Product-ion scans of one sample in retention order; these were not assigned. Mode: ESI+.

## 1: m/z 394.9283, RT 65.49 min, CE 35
# mass	rel. int. %
349.074	7
376.274	25
377.372	100

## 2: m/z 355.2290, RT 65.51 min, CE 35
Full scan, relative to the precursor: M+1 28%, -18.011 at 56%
# mass	rel. int. %
315.990	5
321.394	11
339.288	100

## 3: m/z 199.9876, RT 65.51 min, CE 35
# mass	rel. int. %
158.895	100

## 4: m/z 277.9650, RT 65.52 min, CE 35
# mass	rel. int. %
108.899	5
136.961	6
147.038	4
159.208	7
201.127	12
216.942	5
231.145	24
235.100	100
236.248	31
237.057	50
249.276	19
250.016	8
255.002	7
259.095	54
260.043	34
268.931	5

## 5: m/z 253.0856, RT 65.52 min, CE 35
# mass	rel. int. %
109.016	12
150.969	42
175.054	10
181.036	11
183.015	15
193.061	12
195.035	35
197.133	25
207.023	17
211.090	18
212.009	28
217.031	16
225.237	29
229.826	10
232.020	35
235.197	100
237.135	10
238.241	23

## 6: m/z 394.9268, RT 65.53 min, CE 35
# mass	rel. int. %
376.283	24
377.298	100

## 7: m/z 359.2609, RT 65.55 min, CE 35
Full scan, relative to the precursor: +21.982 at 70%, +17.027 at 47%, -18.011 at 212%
# mass	rel. int. %
251.066	4
313.330	5
315.780	5
317.900	7
323.262	16
341.244	100

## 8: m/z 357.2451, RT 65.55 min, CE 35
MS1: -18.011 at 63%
# mass	rel. int. %
263.159	4
315.814	10
321.178	15
339.300	100

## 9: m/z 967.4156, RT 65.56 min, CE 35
# mass	rel. int. %
668.199	5
684.057	23
758.101	28
832.003	20
907.275	7
908.867	23
916.722	39
924.991	8
934.549	29
948.979	100

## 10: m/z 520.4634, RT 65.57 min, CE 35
# mass	rel. int. %
184.052	19
306.243	14
343.778	20
347.080	29
349.226	11
423.947	16
450.280	25
460.057	13
476.490	12
477.429	13
479.410	39
484.720	16
487.723	31
496.588	17
502.241	78
503.416	100
505.412	26
512.060	29

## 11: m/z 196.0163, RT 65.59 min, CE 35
# mass	rel. int. %
135.156	6
137.148	8
138.101	65
139.054	5
151.142	5
151.983	6
154.888	100
177.122	13
178.152	9

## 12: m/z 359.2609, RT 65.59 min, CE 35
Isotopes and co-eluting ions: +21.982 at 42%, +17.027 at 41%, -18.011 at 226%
# mass	rel. int. %
202.052	5
245.132	5
251.151	11
312.709	10
318.133	5
323.395	26
331.137	6
341.307	100

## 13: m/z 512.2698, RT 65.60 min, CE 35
# mass	rel. int. %
259.247	16
287.035	29
290.335	22
351.808	15
372.871	18
390.887	49
393.144	31
426.294	42
429.045	23
459.411	11
467.130	10
471.568	34
475.652	21
483.759	26
493.257	63
494.270	100
495.211	31
503.308	38

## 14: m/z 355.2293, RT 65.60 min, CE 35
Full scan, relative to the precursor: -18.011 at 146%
# mass	rel. int. %
313.831	45
327.355	14
331.807	4
337.370	100

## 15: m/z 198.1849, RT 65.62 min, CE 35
# mass	rel. int. %
69.088	62
72.046	22
78.919	21
81.000	40
83.054	86
93.015	51
95.061	57
97.037	100
100.100	31
106.977	57
111.064	35
114.041	39
121.036	55
125.099	24
128.155	34
156.994	36
163.009	20
180.027	29

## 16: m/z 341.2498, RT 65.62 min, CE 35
# mass	rel. int. %
240.234	31
307.380	5
314.379	10
325.379	100

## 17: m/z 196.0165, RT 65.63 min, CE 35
# mass	rel. int. %
89.122	5
109.971	7
135.132	7
137.943	90
139.066	17
151.145	4
151.961	6
154.902	100
177.088	13
178.150	12

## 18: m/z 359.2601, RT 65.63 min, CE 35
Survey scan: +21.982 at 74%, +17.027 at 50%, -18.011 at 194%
# mass	rel. int. %
251.225	5
317.931	6
323.303	17
324.404	5
341.316	100

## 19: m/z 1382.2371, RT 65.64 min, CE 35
# mass	rel. int. %
791.810	39
1256.182	100

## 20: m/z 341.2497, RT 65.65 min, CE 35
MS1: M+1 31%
# mass	rel. int. %
240.284	44
325.298	100

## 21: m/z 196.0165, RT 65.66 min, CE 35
# mass	rel. int. %
94.908	5
138.050	100
139.084	16
151.975	11
154.865	96
163.050	5
168.063	5
174.808	5
177.080	23
178.058	13
184.223	7

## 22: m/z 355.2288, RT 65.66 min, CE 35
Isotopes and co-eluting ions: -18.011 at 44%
# mass	rel. int. %
243.253	6
267.107	5
313.814	36
319.224	7
337.368	100

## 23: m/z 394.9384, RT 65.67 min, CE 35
# mass	rel. int. %
241.180	5
359.174	6
374.095	5
376.707	48
377.364	100

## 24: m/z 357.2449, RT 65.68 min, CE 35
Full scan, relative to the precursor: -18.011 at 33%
# mass	rel. int. %
245.180	5
315.843	5
321.310	5
339.304	100

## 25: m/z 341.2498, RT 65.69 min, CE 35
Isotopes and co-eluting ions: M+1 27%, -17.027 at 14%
# mass	rel. int. %
325.270	100

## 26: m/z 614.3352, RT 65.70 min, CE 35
# mass	rel. int. %
206.997	17
237.135	10
345.209	12
396.388	10
397.925	11
459.203	10
499.437	17
525.420	17
533.566	21
556.057	14
567.946	22
578.426	19
583.515	14
587.791	12
591.513	30
595.871	100
596.984	51
608.073	20

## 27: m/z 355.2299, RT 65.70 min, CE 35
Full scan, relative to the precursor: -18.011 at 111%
# mass	rel. int. %
313.266	6
313.899	25
336.337	9
337.241	100

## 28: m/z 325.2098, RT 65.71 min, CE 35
# mass	rel. int. %
268.164	84
269.235	100
307.292	15

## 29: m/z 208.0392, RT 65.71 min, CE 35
# mass	rel. int. %
134.145	5
146.102	5
151.118	7
152.102	11
166.963	100
180.174	6
184.918	24
190.127	12

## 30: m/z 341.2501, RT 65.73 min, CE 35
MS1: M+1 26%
# mass	rel. int. %
323.241	100

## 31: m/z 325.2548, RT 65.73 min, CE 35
# mass	rel. int. %
247.212	5
268.182	23
269.272	100
307.202	10

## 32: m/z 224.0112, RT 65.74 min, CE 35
# mass	rel. int. %
153.066	5
182.942	100
206.182	5
207.030	28
208.137	15
208.988	4

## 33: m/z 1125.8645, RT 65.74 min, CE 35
# mass	rel. int. %
520.351	51
728.512	48
872.135	16
973.249	56
1060.130	19
1076.536	32
1082.613	27
1089.943	100
1096.612	19

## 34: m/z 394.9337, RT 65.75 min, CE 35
# mass	rel. int. %
337.240	4
376.460	18
377.297	100

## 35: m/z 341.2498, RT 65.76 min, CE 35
# mass	rel. int. %
121.059	4
323.266	100

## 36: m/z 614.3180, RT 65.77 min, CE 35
# mass	rel. int. %
264.053	8
315.740	10
361.039	7
460.022	7
500.508	8
502.724	14
506.784	9
539.827	22
541.230	45
567.952	27
568.853	12
570.586	15
572.519	31
582.169	25
587.395	11
595.944	100
596.736	11
604.351	19

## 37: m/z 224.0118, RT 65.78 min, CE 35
# mass	rel. int. %
152.980	5
182.991	100
200.874	6
205.118	14
207.071	22
208.019	17
209.035	5

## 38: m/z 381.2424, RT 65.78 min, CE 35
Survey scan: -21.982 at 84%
# mass	rel. int. %
293.273	4
321.251	11
323.191	9
325.077	4
335.389	6
339.948	11
344.322	5
363.387	100

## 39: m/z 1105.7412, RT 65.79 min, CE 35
# mass	rel. int. %
679.723	60
696.692	32
991.530	100
1021.344	48
1087.451	68
1088.274	72

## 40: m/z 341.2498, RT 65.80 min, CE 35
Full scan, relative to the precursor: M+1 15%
# mass	rel. int. %
247.297	4
323.247	100

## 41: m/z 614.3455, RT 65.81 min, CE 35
# mass	rel. int. %
272.028	16
465.070	18
470.257	18
473.475	14
479.112	19
526.238	14
535.296	14
550.433	11
555.768	12
567.238	34
567.891	23
572.847	14
577.566	28
582.459	18
595.263	16
596.239	100
597.272	47
605.551	51

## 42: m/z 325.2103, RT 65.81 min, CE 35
# mass	rel. int. %
212.158	4
268.186	100
269.175	98
307.224	18

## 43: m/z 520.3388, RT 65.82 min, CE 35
# mass	rel. int. %
174.975	7
266.010	8
282.324	17
304.884	7
325.160	17
379.394	22
382.268	7
383.213	7
456.522	18
461.785	11
478.911	13
480.351	33
490.383	10
497.658	34
502.315	100
503.409	39
506.849	15
511.144	28

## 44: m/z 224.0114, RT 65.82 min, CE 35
# mass	rel. int. %
152.010	7
153.061	10
182.931	100
200.771	10
205.157	6
206.247	9
207.116	19
208.076	21
209.056	6

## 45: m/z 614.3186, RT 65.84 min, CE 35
# mass	rel. int. %
423.167	12
444.242	14
451.154	10
466.108	13
488.360	9
522.463	15
533.415	39
549.956	11
560.539	13
567.812	29
570.603	17
572.732	15
577.058	11
578.268	18
591.470	9
596.128	100
597.259	15
601.300	14

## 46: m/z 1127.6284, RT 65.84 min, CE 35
# mass	rel. int. %
833.193	42
1082.896	98
1104.745	100

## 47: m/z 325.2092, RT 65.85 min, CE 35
# mass	rel. int. %
247.309	5
268.159	90
269.134	100
307.139	16

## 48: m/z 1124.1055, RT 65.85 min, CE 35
# mass	rel. int. %
781.547	32
792.124	14
878.297	48
879.136	33
891.381	90
892.242	25
905.239	35
974.411	60
991.332	61
992.161	100
993.226	13
1094.514	13
1106.705	21

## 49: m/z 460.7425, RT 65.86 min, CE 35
# mass	rel. int. %
181.137	18
280.902	14
310.291	23
310.956	16
367.258	26
379.121	16
397.354	26
414.137	53
415.086	39
418.510	23
419.179	100
419.835	14
441.367	16
443.446	54
446.231	18
447.041	18
452.033	18
452.981	21

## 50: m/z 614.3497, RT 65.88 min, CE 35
# mass	rel. int. %
381.255	34
393.141	24
404.212	22
479.375	32
491.342	13
523.484	20
525.696	45
533.332	31
534.514	21
554.727	19
568.285	13
570.672	28
573.490	14
579.202	25
584.676	29
590.870	26
596.013	100
601.938	31

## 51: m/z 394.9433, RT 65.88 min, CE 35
# mass	rel. int. %
348.170	4
376.390	20
377.348	100

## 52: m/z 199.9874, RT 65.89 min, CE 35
# mass	rel. int. %
158.890	100

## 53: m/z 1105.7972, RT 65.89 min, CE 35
# mass	rel. int. %
776.433	14
914.229	25
934.798	61
987.610	74
991.698	35
1043.611	43
1059.351	100
1090.105	21

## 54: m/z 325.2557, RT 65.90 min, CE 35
# mass	rel. int. %
268.164	31
269.261	100
307.296	22

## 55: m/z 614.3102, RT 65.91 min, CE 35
# mass	rel. int. %
281.227	29
374.418	35
437.754	30
466.169	44
500.203	37
533.474	68
541.710	42
550.640	43
557.641	28
565.852	46
566.827	92
567.633	78
568.795	43
577.413	37
595.681	100
596.465	68
600.732	63
610.369	35

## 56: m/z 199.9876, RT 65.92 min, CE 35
# mass	rel. int. %
158.950	100

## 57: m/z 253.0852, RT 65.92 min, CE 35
# mass	rel. int. %
99.109	6
106.958	9
150.996	22
152.957	7
157.158	7
175.013	9
176.864	14
193.231	9
195.049	18
197.034	10
207.061	7
208.846	12
212.019	20
217.115	17
225.197	32
231.917	14
235.125	100
238.135	10

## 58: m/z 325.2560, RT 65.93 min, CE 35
# mass	rel. int. %
268.160	26
269.181	100
307.237	16

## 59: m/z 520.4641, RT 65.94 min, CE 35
# mass	rel. int. %
215.211	11
264.971	9
295.239	8
379.923	10
404.103	14
449.482	12
459.143	8
461.331	10
474.010	13
475.352	14
479.053	70
485.870	9
493.230	21
501.027	9
502.058	26
502.923	100
503.528	20
511.432	54

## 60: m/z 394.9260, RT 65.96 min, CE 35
# mass	rel. int. %
249.008	5
376.305	33
377.400	100

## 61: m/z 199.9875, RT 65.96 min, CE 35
# mass	rel. int. %
158.843	100

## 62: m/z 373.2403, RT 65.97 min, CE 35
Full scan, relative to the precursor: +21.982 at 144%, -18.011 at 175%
# mass	rel. int. %
211.013	5
281.236	5
285.020	5
311.258	5
311.903	5
313.218	17
319.188	5
327.386	5
331.887	10
337.303	15
355.102	100
356.898	9
364.239	6

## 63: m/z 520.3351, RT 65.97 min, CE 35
# mass	rel. int. %
281.213	16
309.360	60
312.720	21
348.092	17
407.383	18
463.123	13
474.432	16
475.470	22
479.303	56
481.155	22
485.240	57
489.002	28
492.108	15
497.119	14
501.260	15
502.106	84
503.267	100
512.359	17

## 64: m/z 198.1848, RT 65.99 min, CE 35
# mass	rel. int. %
68.974	43
72.018	21
80.988	48
83.070	100
86.067	21
93.003	38
95.051	55
97.073	86
99.994	33
107.023	54
110.996	23
114.038	27
120.998	59
128.079	25
156.167	22
156.980	30
163.082	20
180.013	24

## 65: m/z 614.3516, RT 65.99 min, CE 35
# mass	rel. int. %
381.324	52
394.288	13
395.295	18
402.158	19
414.657	18
415.286	16
457.464	18
509.592	14
517.608	14
534.550	15
567.954	14
573.138	19
580.835	16
595.533	55
596.270	100
597.262	44
599.948	35
605.885	25

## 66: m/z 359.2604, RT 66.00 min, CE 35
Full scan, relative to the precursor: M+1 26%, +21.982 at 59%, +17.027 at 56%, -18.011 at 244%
# mass	rel. int. %
164.990	5
296.274	5
313.251	6
317.688	6
323.276	20
341.311	100

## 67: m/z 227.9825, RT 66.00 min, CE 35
# mass	rel. int. %
109.076	7
185.967	6
186.908	100
199.000	4
207.236	9
211.205	5

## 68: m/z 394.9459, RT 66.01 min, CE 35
# mass	rel. int. %
293.154	5
335.299	4
337.302	5
354.167	5
357.030	4
366.661	5
374.761	7
377.321	100

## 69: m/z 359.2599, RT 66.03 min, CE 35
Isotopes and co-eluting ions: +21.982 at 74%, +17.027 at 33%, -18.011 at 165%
# mass	rel. int. %
313.365	9
317.885	10
323.269	20
341.411	100

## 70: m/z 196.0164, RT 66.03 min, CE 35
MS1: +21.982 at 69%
# mass	rel. int. %
133.040	6
137.006	5
138.079	100
139.096	9
151.080	8
151.956	7
154.976	90
177.047	12
178.086	7

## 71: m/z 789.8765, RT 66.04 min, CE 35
# mass	rel. int. %
534.373	11
587.490	19
612.734	15
615.948	18
629.373	12
631.563	26
668.108	16
725.707	22
727.260	17
743.389	20
745.442	39
748.439	14
751.772	27
753.225	31
753.862	13
754.685	24
764.340	23
771.831	100

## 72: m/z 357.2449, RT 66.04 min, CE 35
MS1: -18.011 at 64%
# mass	rel. int. %
315.779	9
321.309	11
339.388	100

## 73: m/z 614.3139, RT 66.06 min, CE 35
# mass	rel. int. %
285.228	28
331.939	31
367.341	100
404.255	40
407.279	24
466.851	30
473.122	29
533.450	27
539.460	45
550.356	25
567.517	60
568.370	28
577.600	28
579.229	23
590.865	37
594.901	23
596.012	94
597.407	41

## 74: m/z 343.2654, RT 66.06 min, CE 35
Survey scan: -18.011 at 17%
# mass	rel. int. %
307.226	4
325.216	100

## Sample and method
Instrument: LTQ-FT (Thermo Fisher Scientific)
Run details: blank injection
Project: LC-MS analysis of parsley
Repository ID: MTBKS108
